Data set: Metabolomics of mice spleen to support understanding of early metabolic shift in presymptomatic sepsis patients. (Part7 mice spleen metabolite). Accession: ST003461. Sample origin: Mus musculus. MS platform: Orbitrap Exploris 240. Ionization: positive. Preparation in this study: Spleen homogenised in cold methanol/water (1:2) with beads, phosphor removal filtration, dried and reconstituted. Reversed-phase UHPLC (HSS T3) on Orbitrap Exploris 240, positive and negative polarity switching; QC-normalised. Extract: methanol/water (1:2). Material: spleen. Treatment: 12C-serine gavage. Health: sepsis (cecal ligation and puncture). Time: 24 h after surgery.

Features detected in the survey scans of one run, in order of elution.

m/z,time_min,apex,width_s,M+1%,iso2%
213.149,7.63,2.9e5,16,-,-
527.330,7.64,7.8e5,3,59,-
381.254,7.65,1.4e6,3,-,-
205.143,7.65,1.3e6,3,-,-
683.545,7.65,9.2e5,3,-,-
683.378,7.65,8.9e5,3,93,-
820.253,7.65,8.4e5,2,-,-
820.053,7.65,7.9e5,3,-,-
819.854,7.65,6.5e5,3,-,-
571.357,7.65,4.7e5,3,-,-
683.212,7.65,3.7e5,3,-,-
201.148,7.65,3.6e5,7,-,-
241.141,7.66,6.6e5,3,-,-
186.149,7.66,6.3e5,4,-,-
187.133,7.66,5.2e5,3,-,-
169.122,7.66,3.1e5,20,-,-
209.115,7.66,3.1e5,3,-,-
137.096,7.66,3.1e5,5,-,-
223.132,7.66,3.0e5,5,-,-
332.161,7.67,2.4e6,4,16,-
257.222,7.67,1.2e6,3,-,-
384.296,7.67,7.2e5,5,-,-
315.134,7.67,7.1e5,3,-,-
337.116,7.67,6.9e5,3,-,-
144.138,7.67,6.7e5,3,-,-
367.269,7.67,5.7e5,5,-,-
163.075,7.68,9.9e5,4,-,-
261.110,7.68,3.9e5,3,-,-
239.128,7.68,3.5e5,5,-,-
163.977,7.69,2.9e5,15,-,-
259.238,7.71,1.8e6,3,-,-
217.122,7.72,9.7e5,3,-,-
267.195,7.72,5.4e5,3,-,-
200.165,7.72,3.9e5,3,-,-
198.185,7.72,3.8e5,3,-,-
235.169,7.72,3.0e5,3,-,-
299.062,7.73,8.9e5,3,-,-
529.385,7.73,5.1e5,3,-,-
249.185,7.73,3.0e5,4,-,-
259.190,7.73,2.5e5,5,-,-
495.224,7.74,1.2e6,3,-,-
378.212,7.74,1.2e6,3,-,-
113.060,7.74,1.1e6,4,-,-
304.175,7.74,1.1e6,3,-,-
199.180,7.74,4.1e5,5,-,-
304.894,7.74,4.1e5,80,-,-
149.023,7.75,1.7e6,4,-,-
177.055,7.75,1.7e6,3,-,-
243.195,7.75,1.3e6,3,-,-
242.212,7.75,1.1e6,3,-,-
227.212,7.75,7.8e5,3,-,-
90.977,7.75,3.8e5,80,-,-
210.185,7.75,3.8e5,3,-,-
851.461,7.75,3.5e5,4,-,-
202.078,7.76,1.6e6,22,-,-
107.049,7.76,1.4e6,3,-,-
298.178,7.76,1.3e6,3,-,-
846.511,7.76,7.7e5,4,-,-
95.085,7.76,6.6e5,5,-,-
97.101,7.76,4.6e5,3,-,-
235.133,7.76,3.7e5,6,-,-
246.222,7.76,3.5e5,4,-,-
109.101,7.77,1.1e6,5,-,-
203.086,7.77,4.4e5,14,-,-
658.287,7.77,4.3e5,4,-,-
249.149,7.77,3.4e5,6,-,-
841.708,7.78,6.0e5,5,-,-
241.178,7.78,5.4e5,3,-,-
255.158,7.78,4.6e5,7,-,-
789.228,7.78,4.0e5,4,-,-
123.080,7.78,2.5e5,25,-,-
195.138,7.79,3.8e5,6,-,-
789.164,7.79,2.8e5,3,-,-
346.222,7.80,7.5e5,3,-,-
191.164,7.80,5.8e5,3,-,-
217.143,7.80,3.3e5,5,-,-
966.250,7.81,3.5e5,3,-,-
219.138,7.81,2.8e5,7,-,-
224.062,7.83,2.2e6,3,-,-
225.061,7.83,1.9e6,3,-,-
448.218,7.83,1.8e6,3,-,-
225.043,7.83,6.8e5,3,-,-
240.196,7.83,5.3e5,3,-,-
183.138,7.83,3.0e5,7,-,-
170.154,7.84,8.1e5,3,-,-
237.157,7.84,7.1e5,3,-,-
241.141,7.84,4.6e5,3,-,-
215.164,7.84,4.1e5,5,-,-
265.104,7.85,9.7e5,3,-,-
308.170,7.85,6.0e5,3,-,-
442.338,7.85,5.3e5,5,-,-
81.070,7.85,5.1e5,5,-,-
237.147,7.85,4.0e5,5,-,-
137.132,7.85,3.3e5,3,-,-
100.076,7.85,2.7e5,8,-,-
317.243,7.86,7.3e5,3,-,-
102.091,7.86,3.3e5,5,-,-
185.154,7.86,2.6e5,5,-,-
174.992,7.88,1.4e6,4,-,-
534.255,7.88,1.1e6,3,-,-
348.990,7.88,6.5e5,3,-,-
350.987,7.88,5.8e5,3,-,-
98.984,7.88,5.2e5,3,-,-
254.994,7.88,5.2e5,3,-,-
176.989,7.88,5.1e5,3,-,-
392.228,7.89,5.6e5,3,-,-
244.206,7.89,3.9e5,3,-,-
376.259,7.90,1.5e6,3,-,-
308.185,7.91,4.1e5,2,-,-
202.180,7.92,7.1e5,3,-,-
266.139,7.92,4.1e5,3,-,-
197.154,7.92,3.3e5,16,-,-
210.185,7.92,2.7e5,3,-,-
242.212,7.93,4.5e5,4,-,-
620.291,7.94,8.2e5,3,-,-
225.149,7.97,1.6e6,3,15,-
139.148,7.97,1.3e6,3,-,-
81.070,7.97,1.3e6,3,-,-
97.101,7.97,6.2e5,3,-,-
396.274,7.97,3.6e5,3,-,-
277.179,7.97,3.3e5,5,-,-
309.204,7.98,6.1e5,4,-,-
177.127,7.98,4.2e5,4,-,-
187.148,7.98,3.5e5,3,-,-
427.317,7.98,3.5e5,3,-,-
205.159,7.98,3.1e5,5,-,-
135.080,7.98,2.8e5,3,-,-
255.136,7.98,2.7e5,3,-,-
249.185,7.99,6.4e5,4,-,-
209.154,8.00,1.4e6,3,-,-
213.149,8.00,3.0e5,11,-,-
225.196,8.01,1.2e6,3,-,-
228.269,8.01,7.2e5,4,-,-
490.265,8.01,3.8e5,3,-,-
285.206,8.01,3.0e5,4,-,-
181.122,8.01,2.9e5,5,-,-
267.195,8.01,2.6e5,18,-,-
339.214,8.01,2.5e5,3,-,-
295.190,8.02,5.4e5,3,-,-
318.281,8.02,4.1e5,3,-,-
446.239,8.02,3.4e5,3,-,-
353.266,8.02,3.3e5,59,-,-
297.242,8.02,2.5e5,4,-,-
198.185,8.03,9.0e5,3,-,-
376.298,8.03,5.6e5,22,31,-
369.384,8.03,2.9e5,21,-,-
288.290,8.05,9.6e5,7,21,-
227.201,8.05,7.2e5,3,-,-
381.298,8.05,7.1e5,17,23,-
384.275,8.05,3.2e5,5,-,-
648.149,8.07,5.9e5,3,38,-
446.254,8.07,5.2e5,3,-,-
319.175,8.07,3.7e5,3,-,-
184.170,8.07,3.7e5,3,-,-
223.169,8.07,3.1e5,14,-,-
249.206,8.08,1.8e6,4,13,-
302.269,8.08,1.2e6,3,-,-
437.193,8.08,6.4e5,3,-,-
119.086,8.08,4.8e5,3,-,-
173.154,8.08,4.2e5,4,-,-
271.188,8.08,2.9e5,5,-,-
614.181,8.09,2.0e6,3,39,-
68.465,8.09,1.4e6,3,-,-
219.138,8.09,1.2e6,3,-,-
684.164,8.09,9.9e5,3,44,-
68.576,8.09,5.0e5,3,-,-
620.363,8.09,4.1e5,3,-,-
254.211,8.09,4.0e5,4,-,-
272.222,8.09,3.6e5,3,-,-
230.248,8.10,7.8e5,3,-,-
225.091,8.10,2.6e5,3,-,-
214.253,8.11,5.1e5,4,-,-
217.122,8.11,4.5e5,3,-,-
283.188,8.11,3.4e5,3,-,-
129.054,8.12,6.7e5,4,-,-
253.180,8.12,4.5e5,7,-,-
143.070,8.12,3.9e5,3,-,-
331.217,8.12,3.8e5,3,-,-
171.102,8.13,2.0e6,3,8,-
189.112,8.13,8.2e5,3,-,-
706.328,8.13,3.6e5,3,-,-
200.237,8.13,3.2e5,3,-,-
430.347,8.13,2.8e5,3,-,-
219.174,8.13,2.6e5,7,-,-
149.132,8.13,2.5e5,3,-,-
227.164,8.14,2.0e6,3,16,-
209.154,8.14,1.5e6,4,15,-
249.146,8.14,8.2e5,4,-,-
177.127,8.14,3.9e5,4,-,-
135.117,8.14,3.7e5,4,-,-
253.141,8.14,3.4e5,4,-,-
153.127,8.14,2.9e5,3,-,-
221.117,8.15,1.3e6,3,16,-
278.209,8.15,1.3e6,4,-,-
290.269,8.15,1.1e6,3,-,-
277.180,8.15,9.3e5,3,-,-
310.235,8.15,8.2e5,3,17,-
135.080,8.15,4.8e5,3,-,-
294.206,8.15,4.3e5,3,-,-
149.060,8.15,3.3e5,3,-,-
